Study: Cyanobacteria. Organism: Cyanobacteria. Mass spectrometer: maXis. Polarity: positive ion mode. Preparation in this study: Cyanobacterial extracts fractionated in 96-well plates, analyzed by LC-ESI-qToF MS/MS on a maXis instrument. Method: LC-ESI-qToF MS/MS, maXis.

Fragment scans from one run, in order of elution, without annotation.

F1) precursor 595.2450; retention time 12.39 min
strong (>30%): 141.0203 173.0825 191.0585 200.9587 267.0436 283.3152 294.9336 525.2895 526.2878 593.6492

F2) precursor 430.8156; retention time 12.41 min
strong (>30%): 226.9520
medium (5-30%): 158.9636 294.9380 429.2421 429.3127
weak (<5%): 169.9913 227.9583 228.9504 362.9299 429.1725

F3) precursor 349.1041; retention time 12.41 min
strong (>30%): 130.9852 147.0788 160.1319 172.1201 319.8517 326.2105 346.2064 347.1739 347.2067 347.2621

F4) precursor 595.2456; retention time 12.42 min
strong (>30%): 158.9620 226.9482 282.3176 362.9266 430.9138 456.8577 525.2844 550.5689 593.3685
medium (5-30%): 206.2108

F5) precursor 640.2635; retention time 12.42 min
strong (>30%): 226.9558 234.1587 243.2243 265.9595 283.2642 370.8707 569.3061 570.3110 619.6237 637.4934

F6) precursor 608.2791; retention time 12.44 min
strong (>30%): 265.9653 336.9235 362.9301 401.9457 430.9249 447.9046 605.3865 605.4286 606.4218 606.6198

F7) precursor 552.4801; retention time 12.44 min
strong (>30%): 508.5453 509.5458 550.6319
medium (5-30%): 216.9259 235.1302 236.1332 464.5224 466.5272 481.2558 492.5345

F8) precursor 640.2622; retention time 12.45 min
strong (>30%): 264.2706 282.2923 283.2612 299.1599 338.9746 569.3223 597.4978 637.4315 638.6075 638.6709

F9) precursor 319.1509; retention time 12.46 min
strong (>30%): 184.9831 208.1024 252.9857 261.1466 277.2171 289.9092 317.0928 317.1271 317.1954

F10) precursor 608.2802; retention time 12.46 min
strong (>30%): 197.9787 219.1092 226.9530 265.9648 362.9314 406.9520 605.4253 606.3511 606.4296 606.4966

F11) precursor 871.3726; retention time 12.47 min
strong (>30%): 226.9525 466.5365 592.2668 593.2753 594.2787
medium (5-30%): 158.9677 522.6055 533.2566 595.2831 869.6561

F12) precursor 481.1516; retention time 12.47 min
strong (>30%): 414.2666 441.3018
medium (5-30%): 204.1371 228.2361 243.9433 256.2690 404.2653 411.7453 443.1423 479.1536

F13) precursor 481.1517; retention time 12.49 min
strong (>30%): 226.9564 228.2325 298.9152 407.1220 412.9929 413.2704 441.2968 477.5291 479.2470 479.4007

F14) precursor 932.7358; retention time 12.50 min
strong (>30%): 522.5988 523.6025
medium (5-30%): 158.9663 226.9541 524.5997 634.8784 929.6218 929.6699
weak (<5%): 523.2300 861.5390

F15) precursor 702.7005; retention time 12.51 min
strong (>30%): 226.9002 430.8148 566.7563
medium (5-30%): 158.9290 294.8738 362.8449 498.7860 567.7604 634.7252 699.3240

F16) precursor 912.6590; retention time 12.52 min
strong (>30%): 226.9024 522.4775 523.4827
medium (5-30%): 362.8406 466.4204 494.4502 495.4528 503.0016 524.4902 709.6520
